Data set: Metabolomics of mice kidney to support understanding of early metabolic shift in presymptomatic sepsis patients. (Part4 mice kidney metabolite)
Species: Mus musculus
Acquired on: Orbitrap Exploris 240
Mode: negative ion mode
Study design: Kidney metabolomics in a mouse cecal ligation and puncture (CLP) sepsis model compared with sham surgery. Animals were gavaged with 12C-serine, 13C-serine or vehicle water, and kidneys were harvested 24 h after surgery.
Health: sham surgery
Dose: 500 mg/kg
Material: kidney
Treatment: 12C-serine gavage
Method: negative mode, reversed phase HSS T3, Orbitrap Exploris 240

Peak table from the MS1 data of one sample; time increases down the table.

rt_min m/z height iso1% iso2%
4.51 168.836 5.4e4 - -
4.51 305.921 4.9e4 - -
4.52 103.040 3.0e5 - -
4.52 239.931 1.8e5 - -
4.52 219.009 7.8e4 - -
4.52 203.973 7.1e4 - -
4.52 260.940 5.3e4 - -
4.52 185.963 5.1e4 - -
4.53 468.015 1.2e5 - -
4.53 469.024 1.1e5 - -
4.54 387.225 6.2e4 - -
4.55 313.959 2.9e5 - -
4.55 296.956 2.7e5 - -
4.55 108.020 1.9e5 - -
4.55 303.930 1.2e5 - -
4.55 152.023 1.1e5 - -
4.55 250.951 1.0e5 - -
4.55 286.928 9.7e4 - -
4.55 341.954 9.3e4 - -
4.55 276.899 8.8e4 - -
4.55 337.960 8.4e4 - -
4.55 325.042 7.1e4 - -
4.55 278.896 7.0e4 - -
4.55 150.018 6.7e4 - -
4.55 295.949 4.7e4 - -
4.55 298.957 4.7e4 - -
4.57 279.954 7.0e4 - -
4.57 318.938 5.1e4 - -
4.57 293.901 4.8e4 - -
4.58 248.925 1.5e5 - -
4.58 250.922 1.1e5 - -
4.59 295.094 1.5e5 - -
4.59 381.214 1.3e5 - -
4.59 218.067 6.4e4 - -
4.60 281.114 1.2e5 - -
4.60 390.933 9.2e4 - -
4.60 356.000 8.3e4 - -
4.60 445.943 7.0e4 - -
4.60 376.057 4.8e4 - -
4.61 359.109 2.5e5 - -
4.61 115.040 2.5e5 - -
4.61 403.904 2.1e5 - -
4.61 405.901 2.0e5 - -
4.61 407.052 1.7e5 - -
4.61 359.031 1.2e5 - -
4.61 342.987 1.1e5 - -
4.61 200.056 1.0e5 - -
4.61 371.921 1.0e5 - -
4.61 365.932 7.4e4 - -
4.61 129.019 7.0e4 - -
4.61 407.898 6.4e4 - -
4.61 385.989 5.6e4 - -
4.61 455.972 5.5e4 - -
4.61 488.917 5.1e4 - -
4.61 383.990 4.7e4 - -
4.61 375.960 4.5e4 - -
4.62 231.099 7.9e4 - -
4.62 305.968 7.4e4 - -
4.62 353.974 5.0e4 - -
4.62 285.909 4.9e4 - -
4.63 405.163 7.3e4 - -
4.63 295.939 6.2e4 - -
4.63 343.946 5.2e4 - -
4.64 276.102 1.2e5 - -
4.66 336.168 1.7e5 - -
4.66 235.954 4.5e4 - -
4.67 196.011 9.6e4 - -
4.67 286.888 9.3e4 - -
4.67 250.911 7.3e4 - -
4.67 288.885 7.2e4 - -
4.67 296.917 4.9e4 - -
4.67 260.940 4.8e4 - -
4.68 159.030 8.6e4 - -
4.68 349.958 8.6e4 - -
4.68 465.787 7.7e4 36 -
4.68 403.068 7.7e4 - -
4.68 303.913 7.4e4 - -
4.68 329.900 5.2e4 - -
4.69 339.929 9.3e4 - -
4.69 119.908 4.8e4 - -
4.70 213.873 7.0e4 - -
4.70 91.912 5.9e4 - -
4.71 132.868 3.2e5 - -
4.71 155.874 2.7e5 - -
4.71 157.872 1.8e5 - -
4.71 123.902 1.2e5 - -
4.71 237.934 9.9e4 - -
4.71 227.905 9.3e4 - -
4.71 326.830 7.8e4 - -
4.71 247.963 7.2e4 - -
4.71 229.902 7.1e4 - -
4.73 229.874 2.6e5 - -
4.73 258.182 2.0e5 - -
4.73 180.900 2.0e5 - -
4.73 126.881 1.9e5 - -
4.73 161.045 1.9e5 - -
4.73 336.859 1.7e5 12 -
4.73 239.903 1.5e5 - -
4.73 256.955 1.3e5 - -
4.73 136.863 1.0e5 - -
4.73 134.988 9.1e4 - -
4.73 257.914 7.5e4 - -
4.73 123.878 7.4e4 - -
4.73 172.830 7.3e4 - -
4.73 265.851 6.6e4 - -
4.73 182.897 6.4e4 - -
4.73 494.790 5.7e4 - -
4.73 159.869 5.4e4 - -
4.73 249.934 5.3e4 - -
4.73 275.880 5.0e4 - -
4.74 134.865 2.6e5 - -
4.74 204.981 1.6e5 - -
4.74 172.868 1.1e5 - -
4.74 201.088 9.6e4 - -
4.74 138.907 5.8e4 - -
4.74 197.890 5.5e4 - -
4.75 366.029 2.4e5 - -
4.75 357.997 2.3e5 - -
4.75 376.057 2.0e5 - -
4.75 187.109 1.6e5 - -
4.75 393.160 1.1e5 - -
4.75 249.091 1.0e5 - -
4.75 331.060 8.9e4 - -
4.75 368.025 8.0e4 - -
4.75 333.060 5.1e4 - -
4.76 356.000 3.3e5 - -
4.76 292.167 1.6e5 19 -
4.76 128.878 1.3e5 - -
4.76 187.861 1.3e5 - -
4.76 238.858 9.9e4 - -
4.77 265.119 2.6e5 - -
4.77 136.910 1.6e5 - -
4.77 183.848 1.6e5 - -
4.77 189.858 8.3e4 - -
4.77 248.887 8.1e4 - -
4.77 373.173 8.1e4 - -
4.77 316.151 7.0e4 - -
4.77 240.855 6.4e4 - -
4.77 153.900 5.3e4 - -
4.77 149.887 5.0e4 - -
4.78 170.871 1.7e5 - -
4.78 193.877 5.5e4 - -
4.79 301.131 6.6e4 - -
4.80 320.065 1.1e5 - -
4.80 461.909 1.1e5 - -
4.80 274.141 9.5e4 - -
4.82 116.929 1.8e5 - -
4.82 199.899 9.8e4 - -
4.82 223.902 8.3e4 - -
4.82 248.904 8.1e4 - -
4.82 133.907 7.9e4 - -
4.82 317.099 6.8e4 - -
4.82 656.715 5.1e4 30 -
4.83 286.188 1.5e5 13 -
4.83 511.793 9.4e4 - -
4.83 453.786 4.9e4 - -
4.84 307.856 1.3e5 - -
4.85 309.109 1.4e5 - -
4.85 386.205 5.7e4 - -
4.85 231.099 4.7e4 - -
4.86 257.819 1.2e5 - -
4.86 277.086 7.8e4 - -
4.88 304.151 1.0e5 - -
4.88 258.146 8.4e4 - -
4.89 197.902 2.8e5 - -
4.89 269.915 2.7e5 - -
4.89 279.944 2.7e5 - -
4.89 161.850 1.8e5 - -
4.89 163.847 1.8e5 - -
4.89 211.918 1.8e5 - -
4.89 289.973 1.7e5 - -
4.89 145.051 1.6e5 - -
4.89 271.913 1.5e5 - -
4.89 197.808 1.4e5 - -
4.89 173.926 1.3e5 - -
4.89 238.875 1.3e5 - -
4.89 144.923 1.1e5 - -
4.89 376.066 1.0e5 - -
4.89 293.885 1.0e5 - -
4.89 187.873 9.8e4 - -
4.89 85.947 9.2e4 - -
4.89 119.908 8.5e4 - -
4.89 153.913 8.2e4 - -
4.89 189.870 8.1e4 - -
4.89 283.856 7.5e4 - -
4.89 281.941 7.5e4 - -
4.89 265.890 6.2e4 - -
4.89 165.844 6.2e4 - -
4.89 143.884 5.6e4 - -
4.89 230.843 5.5e4 - -
4.89 252.916 5.4e4 - -
4.89 158.908 5.3e4 - -
4.89 285.853 5.1e4 - -
4.89 122.894 4.7e4 - -
4.89 101.934 4.5e4 - -
4.90 219.863 1.2e5 - -
4.90 255.822 1.2e5 - -
4.90 259.816 4.9e4 - -
4.90 315.167 4.8e4 - -
4.91 162.042 1.5e5 - -
4.91 393.160 6.7e4 - -
4.91 374.157 5.2e4 - -
4.92 227.067 3.3e5 - -
4.92 263.044 1.7e5 - -
4.92 387.909 1.1e5 - -
4.92 389.906 1.0e5 - -
4.92 374.938 8.6e4 - -
4.92 429.948 6.7e4 - -
4.92 274.141 6.5e4 - -
4.92 355.926 5.0e4 - -
4.94 273.073 1.3e5 - -
4.95 251.104 1.5e5 - -
4.95 170.833 1.2e5 - -
4.95 302.136 6.2e4 - -
4.96 221.842 1.8e5 - -
4.96 209.834 1.4e5 - -
4.96 195.811 1.2e5 - -
4.96 387.189 1.1e5 - -
4.96 129.867 1.1e5 - -
4.96 167.928 9.5e4 - -
4.96 148.879 8.4e4 - -
4.96 168.836 8.1e4 - -
4.96 228.846 7.9e4 - -
4.96 199.805 6.4e4 - -
4.96 201.889 5.7e4 - -
4.96 219.077 5.1e4 - -
4.96 213.915 5.1e4 - -
4.97 219.845 2.8e5 - -
4.97 231.871 9.3e4 - -
4.97 242.887 5.0e4 - -
4.98 125.899 4.8e4 - -
5.00 383.114 3.0e5 - -
5.00 237.088 2.5e5 - -
5.01 338.015 1.3e5 - -
5.01 290.013 6.0e4 - -
5.01 301.050 5.8e4 - -
5.02 185.845 1.1e5 - -
5.02 258.916 5.1e4 - -
5.03 218.997 1.2e5 - -
5.03 245.097 1.1e5 - -
5.03 318.167 5.5e4 - -
5.04 401.967 2.4e5 - -
5.04 279.018 7.7e4 - -
5.04 339.838 7.3e4 - -
5.04 512.929 6.2e4 - -
5.05 803.236 3.4e5 - -
5.05 413.004 3.2e5 17 27
5.05 571.131 3.1e5 - -
5.05 320.173 3.0e5 - -
5.05 589.073 2.1e5 40 -
5.05 431.063 2.1e5 - -
5.05 135.032 1.5e5 - -
5.05 232.931 1.5e5 12 -
5.05 335.061 1.5e5 - -
5.05 557.136 1.4e5 - -
5.05 188.941 1.4e5 17 -
5.05 649.147 1.3e5 - -
5.05 588.066 1.2e5 - -
5.05 205.035 1.1e5 - -
5.05 157.931 1.0e5 - -
5.05 366.998 9.7e4 - -
5.05 408.001 9.2e4 - -
5.05 326.057 9.2e4 - -
5.05 191.020 8.5e4 - -
5.05 185.947 7.2e4 - -
5.05 143.952 7.1e4 - -
5.05 111.009 6.6e4 - -
5.05 397.032 6.3e4 - -
5.05 383.042 6.3e4 - -
5.05 201.071 5.3e4 - -
5.05 135.029 5.0e4 - -
5.06 459.996 3.3e5 22 -
5.06 145.051 1.7e5 - -
5.06 682.072 1.3e5 - -
5.06 501.000 1.2e5 - -
5.06 229.937 8.0e4 - -
5.06 476.041 5.9e4 - -
5.06 718.047 4.7e4 - -
5.07 484.936 2.7e5 - -
5.07 485.944 1.9e5 - -
5.07 486.933 1.7e5 - -
5.07 449.967 1.7e5 - -
5.07 487.941 1.1e5 - -
5.07 415.231 1.1e5 - -
5.07 504.994 9.9e4 - -
5.07 343.995 9.3e4 18 -
5.07 559.921 9.0e4 - -
5.07 428.059 8.6e4 - -
5.07 520.913 7.4e4 - -
5.07 494.965 6.6e4 - -
5.07 522.910 6.6e4 - -
5.07 458.987 5.0e4 - -
5.09 288.120 1.2e5 - -
5.11 282.084 2.2e5 - -
5.11 267.098 1.8e5 - -
5.11 237.934 5.2e4 - -
5.11 401.071 4.5e4 - -
5.12 432.124 2.8e5 - -
5.12 330.167 1.1e5 - -
5.12 311.974 1.1e5 - -
5.12 144.923 9.2e4 - -
5.12 332.032 8.4e4 - -
5.12 199.899 7.4e4 - -
5.12 322.003 6.8e4 - -
5.12 91.912 5.3e4 - -
5.12 119.908 4.9e4 - -
5.13 327.986 2.4e5 - -
5.13 239.903 1.5e5 - -
5.13 177.957 1.4e5 - -
5.13 338.015 1.2e5 - -
5.13 428.215 1.1e5 - -
5.13 354.107 1.1e5 - -
5.13 123.902 9.5e4 - -
5.13 381.126 8.9e4 - -
5.13 318.131 8.4e4 - -
5.13 133.907 6.8e4 - -
5.13 288.157 4.6e4 - -
5.14 237.088 1.0e5 - -
5.14 349.868 5.9e4 - -
5.14 227.905 4.8e4 - -
5.15 278.115 2.1e5 - -
5.15 344.076 1.9e5 14 -
5.15 294.110 1.3e5 - -
5.15 307.856 1.1e5 - -
5.15 407.205 7.2e4 - -
5.17 203.002 1.4e5 - -
5.17 511.793 7.5e4 27 -
5.18 235.082 3.2e5 9 -
5.18 208.958 1.2e5 - -
5.18 359.947 1.1e5 - -
5.18 360.141 9.4e4 - -
5.18 265.851 6.8e4 - -
5.18 361.944 6.6e4 - -
5.18 179.936 5.6e4 - -
5.19 182.046 3.3e5 7 -
5.19 375.944 1.3e5 - -
5.19 385.972 1.2e5 - -
5.19 396.001 1.0e5 - -
5.19 377.940 7.0e4 - -
5.19 485.284 7.0e4 - -
5.20 264.001 1.1e5 - -
5.20 373.173 1.0e5 - -
5.21 336.859 1.9e5 - -
5.21 357.225 7.7e4 - -
5.22 197.902 1.9e5 - -
5.22 494.790 5.7e4 - -
5.22 267.848 4.9e4 - -
5.22 275.880 4.7e4 - -
5.24 332.031 1.7e5 - -
5.24 308.125 1.5e5 - -
5.24 153.913 5.7e4 - -
5.24 246.992 5.1e4 - -
5.25 134.865 2.4e5 - -
5.25 279.995 2.2e5 - -
5.25 333.128 1.5e5 - -
5.25 322.002 1.4e5 - -
5.25 311.974 1.3e5 - -
5.25 558.290 1.1e5 - -
5.25 371.071 8.0e4 - -
5.25 257.913 7.6e4 - -
5.26 142.051 1.5e5 - -
5.26 324.094 1.2e5 - -
5.26 845.376 7.4e4 - -
5.26 266.089 5.6e4 - -
5.26 287.122 5.4e4 - -
5.27 281.114 1.5e5 - -
5.27 187.873 7.5e4 - -
5.27 293.885 6.3e4 - -
5.28 207.837 3.2e5 - -
5.28 219.863 9.9e4 - -
5.28 223.902 6.5e4 - -
5.28 213.873 5.2e4 - -
5.29 170.833 1.5e5 - -
5.29 161.850 1.4e5 - -
5.29 283.141 8.2e4 - -
5.29 248.904 7.6e4 - -
5.29 303.913 6.6e4 - -
5.29 263.023 5.4e4 - -
5.29 189.870 5.2e4 - -
5.31 357.961 3.3e5 9 63
5.31 344.182 2.2e5 - -
5.31 321.985 1.9e5 - -
5.31 332.014 1.0e5 - -
5.31 323.981 6.1e4 - -
5.31 396.026 5.7e4 - -
5.31 380.968 4.6e4 - -
5.32 340.005 3.4e5 - -
5.32 360.062 3.4e5 - -
5.32 342.002 1.9e5 - -
5.32 531.222 1.7e5 36 -
5.32 352.031 1.1e5 - -
5.32 315.065 7.8e4 - -
5.32 341.012 7.7e4 - -
5.32 400.232 6.3e4 - -
5.32 258.916 6.0e4 - -
5.33 346.162 6.4e4 - -
5.34 397.061 2.3e5 - -
5.34 407.933 1.3e5 - -
5.34 427.991 1.1e5 - -
5.34 277.083 9.0e4 - -
